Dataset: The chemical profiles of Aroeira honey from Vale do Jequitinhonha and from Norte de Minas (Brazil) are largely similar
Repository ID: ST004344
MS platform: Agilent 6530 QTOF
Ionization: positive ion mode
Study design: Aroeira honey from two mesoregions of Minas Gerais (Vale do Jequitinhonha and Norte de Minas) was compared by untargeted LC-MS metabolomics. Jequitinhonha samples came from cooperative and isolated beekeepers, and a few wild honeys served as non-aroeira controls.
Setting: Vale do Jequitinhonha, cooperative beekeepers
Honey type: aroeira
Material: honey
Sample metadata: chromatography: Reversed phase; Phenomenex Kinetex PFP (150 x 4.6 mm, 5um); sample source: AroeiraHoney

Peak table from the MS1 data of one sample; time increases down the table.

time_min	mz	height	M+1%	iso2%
2.40	220.082	4.3e3	-	-
2.40	414.163	3.4e3	-	-
2.40	126.949	3.3e3	-	-
2.40	440.176	3.2e3	-	-
2.40	449.002	2.7e3	-	-
2.40	152.024	2.7e3	-	-
2.40	405.051	2.2e3	-	-
2.40	198.971	2.1e3	-	-
2.40	259.041	2.0e3	-	-
2.40	199.023	2.0e3	-	-
2.40	112.040	1.9e3	-	-
2.40	470.187	1.8e3	-	-
2.40	140.985	1.7e3	-	-
2.40	350.144	1.6e3	-	-
2.40	118.049	1.2e3	-	-
2.40	453.173	1.2e3	-	-
2.40	378.144	1.2e3	-	-
2.41	187.079	4.2e3	-	-
2.41	542.152	3.9e3	-	-
2.41	268.103	3.0e3	-	-
2.41	759.161	2.5e3	-	-
2.41	349.133	2.5e3	-	-
2.41	396.152	2.5e3	-	-
2.41	433.020	2.2e3	-	-
2.41	172.061	2.1e3	-	-
2.41	349.071	1.9e3	-	-
2.41	185.027	1.8e3	-	-
2.41	384.123	1.5e3	-	-
2.41	567.105	1.5e3	-	-
2.41	277.051	1.3e3	-	-
2.41	395.119	1.3e3	-	-
2.41	118.051	1.2e3	-	-
2.41	656.253	1.2e3	-	-
2.41	316.103	1.1e3	-	-
2.41	184.060	1.0e3	-	-
2.41	111.073	9.8e2	-	-
2.42	695.205	4.1e3	62	-
2.42	277.104	4.1e3	-	-
2.42	337.022	3.9e3	-	-
2.42	204.090	3.8e3	-	-
2.42	211.070	3.7e3	-	-
2.42	261.029	3.3e3	-	-
2.42	739.159	2.9e3	-	-
2.42	487.184	2.9e3	-	-
2.42	525.665	2.6e3	-	-
2.42	622.170	2.6e3	-	-
2.42	516.164	2.3e3	-	-
2.42	435.637	2.3e3	-	-
2.42	775.138	2.2e3	-	-
2.42	245.053	2.1e3	-	-
2.42	364.596	1.5e3	-	-
2.42	549.093	1.2e3	-	-
2.42	106.051	1.1e3	-	-
2.43	144.066	4.1e3	-	-
2.43	132.065	2.4e3	-	-
2.43	264.074	2.1e3	-	-
2.43	430.158	1.8e3	-	-
2.43	938.286	1.5e3	77	-
2.43	412.145	1.5e3	-	-
2.43	439.057	1.0e3	-	-
2.44	270.065	3.4e3	-	-
2.44	124.991	2.4e3	-	-
2.44	857.259	2.4e3	63	-
2.44	298.106	1.1e3	-	-
2.44	201.050	3.3e3	-	-
2.44	182.997	3.3e3	-	-
2.44	221.034	3.2e3	-	-
2.44	487.175	3.0e3	-	-
2.44	1019.310	1.4e3	-	-
2.44	767.730	1.3e3	-	-
2.45	173.029	2.5e3	-	-
2.45	648.236	1.5e3	-	-
2.45	131.019	1.4e3	-	-
2.45	848.761	1.3e3	-	-
2.45	243.020	1.3e3	-	-
2.46	266.124	4.1e3	-	-
2.46	192.045	4.0e3	-	-
2.46	368.119	3.9e3	-	-
2.46	146.023	3.2e3	-	-
2.46	129.054	3.1e3	-	-
2.46	102.092	2.2e3	-	-
2.46	278.089	1.5e3	-	-
2.46	198.097	1.2e3	-	-
2.46	470.181	1.1e3	-	-
2.47	153.055	4.2e3	-	-
2.47	263.062	4.2e3	-	-
2.47	238.072	3.6e3	-	-
2.47	101.023	3.5e3	-	-
2.47	345.104	2.4e3	-	-
2.47	264.077	2.2e3	-	-
2.47	152.986	2.0e3	-	-
2.47	365.059	2.0e3	-	-
2.47	469.169	1.9e3	-	-
2.47	630.226	1.8e3	-	-
2.47	237.087	1.5e3	-	-
2.47	488.187	9.8e2	-	-
2.48	364.087	3.1e3	-	-
2.48	195.065	3.1e3	-	-
2.48	515.146	2.9e3	45	-
2.48	183.063	2.7e3	-	-
